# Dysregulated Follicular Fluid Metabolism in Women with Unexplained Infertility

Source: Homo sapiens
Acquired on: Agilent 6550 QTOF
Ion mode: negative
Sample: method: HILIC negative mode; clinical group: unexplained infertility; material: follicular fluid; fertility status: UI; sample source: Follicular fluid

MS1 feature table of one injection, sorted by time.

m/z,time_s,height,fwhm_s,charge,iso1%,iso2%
185.0490,684,3.6e2,21,-,-,-
170.8309,684,3.5e2,12,-,-,-
574.2706,684,2.9e2,26,-,-,-
291.0307,685,6.4e2,22,-,-,-
158.9741,685,5.6e2,32,-,-,-
432.1283,685,5.4e2,10,-,-,-
461.1579,685,4.3e2,50,-,-,-
717.0882,685,4.0e2,10,-,-,-
421.1464,685,3.5e2,38,-,-,-
275.0453,686,1.0e3,19,-,-,-
290.0591,686,9.8e2,102,-,-,-
420.0900,686,8.4e2,27,-,-,-
473.1684,686,6.2e2,60,-,-,-
196.0302,686,5.8e2,42,-,-,-
433.1660,686,5.5e2,65,-,-,-
188.0535,686,4.2e2,21,-,-,-
179.8365,686,4.0e2,43,-,-,-
386.0682,691,4.9e2,41,-,-,-
343.1028,691,4.8e2,78,-,-,-
415.0964,691,4.5e2,25,-,-,-
209.0258,691,4.1e2,31,-,-,-
178.0347,691,3.9e2,9,-,-,-
339.0262,691,3.8e2,12,-,-,-
261.8079,692,9.9e2,230,-,-,-
361.0953,692,9.8e2,46,-,-,-
525.0614,692,6.2e2,32,-,-,-
457.1828,692,5.4e2,84,-,-,-
368.0282,692,4.9e2,58,-,-,-
278.0411,692,4.5e2,12,-,-,-
486.1075,692,4.4e2,36,-,-,-
501.1655,692,4.4e2,32,-,-,-
460.1631,692,3.6e2,20,-,-,-
503.0701,693,6.1e2,43,-,-,-
165.0166,693,5.8e2,13,-,-,-
290.8972,693,3.8e2,14,-,-,-
158.9760,694,6.2e2,13,-,-,-
455.2056,694,5.6e2,140,-,-,-
306.0530,694,5.2e2,19,-,-,-
278.0603,694,5.0e2,36,-,-,-
618.2941,694,4.1e2,60,-,-,-
